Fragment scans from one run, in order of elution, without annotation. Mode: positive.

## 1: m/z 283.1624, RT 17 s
m/e	140.0681	166.0838	167.0873	283.1623
Abundance	549	1000	32	118

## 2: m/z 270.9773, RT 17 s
m/e	62.9821	80.9480	82.9449	96.9218	135.0028	140.0681	203.0151	212.9747	212.9993	214.0061	234.9814
Abundance	129	903	70	399	1000	355	32	244	112	796	186

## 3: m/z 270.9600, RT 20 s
m/e	62.9822	80.9480	140.0681	212.9749	212.9996	214.0063	234.9814
Abundance	40	1000	56	88	138	65	232

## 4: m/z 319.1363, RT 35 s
m/e	86.0965	87.0998	115.0367	183.1129	201.1233	205.0825	227.0892	228.0929	229.1172	319.1363
Abundance	749	35	91	118	133	111	1000	60	107	696

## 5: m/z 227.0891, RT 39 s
m/e	56.9655	57.0136	70.0656	70.9582	72.9373	74.0772	84.9597	112.0766	113.9637	130.9788	144.9924	186.9199	187.0275	202.9998	227.0891
Abundance	44	39	38	168	163	38	100	44	104	44	58	60	261	77	1000

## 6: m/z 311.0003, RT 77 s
m/e	52.0795	56.9653	77.9537	141.9581	160.0066	175.0599	178.0175	180.0331	196.0275	198.0436	206.0126	224.0231	242.0333	247.0395	269.9732	287.9848	305.9945	310.9999
Abundance	47	58	47	84	106	64	120	248	80	122	347	1000	79	106	96	851	340	157

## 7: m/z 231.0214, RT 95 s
m/e	72.9374	81.0336	84.9598	90.9477	103.1158	105.0335	113.9635	134.0604	182.9740	191.9742	200.9852	209.9843	227.9953
Abundance	77	178	96	68	46	1000	67	71	307	66	82	282	95

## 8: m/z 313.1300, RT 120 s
m/e	53.0009	61.0111	84.9596	86.8966	127.9799	174.9004	187.9823	192.9104	248.8997	253.7730	266.9095	271.9173
Abundance	127	355	746	133	148	637	257	347	1000	166	189	224

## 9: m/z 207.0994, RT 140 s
m/e	84.9598	102.9702	125.9862	143.9968	167.0126	184.9694	190.0318	207.0993
Abundance	1000	112	286	249	79	32	59	100

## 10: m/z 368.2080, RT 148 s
m/e	176.1422	204.1380	243.1353	364.8031	368.2062
Abundance	76	1000	140	66	921

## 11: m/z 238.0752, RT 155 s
m/e	56.9654	59.0266	59.0496	64.9466	67.0298	89.0595	134.9037	155.9754	156.9572	172.9418	178.1226	190.9526	195.9588	197.0486	206.1175	214.9151	215.0098	215.0592	215.9191	220.0961	233.0698	238.0755
Abundance	55	30	409	33	35	36	205	38	37	61	69	58	58	85	496	145	66	1000	43	62	250	280

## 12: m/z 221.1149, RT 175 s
m/e	51.0343	56.9654	98.9755	111.9682	116.9855	139.9238	139.9635	156.9700	157.9744	166.1112	174.9852	175.0276	198.0010	221.1152
Abundance	16	16	37	34	33	46	35	41	31	21	201	38	124	1000

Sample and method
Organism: Mus musculus
Acquired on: Q Exactive
Study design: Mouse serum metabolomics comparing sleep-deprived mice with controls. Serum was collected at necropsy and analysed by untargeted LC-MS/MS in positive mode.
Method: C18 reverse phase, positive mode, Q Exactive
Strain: C57BL/6N
Treatment: sleep deprivation
Material: serum
Extract: methanol-water (4:1)
Dataset: ONR Primary - plasma
Tags: sleep, GNPS, plasma, metabolomics
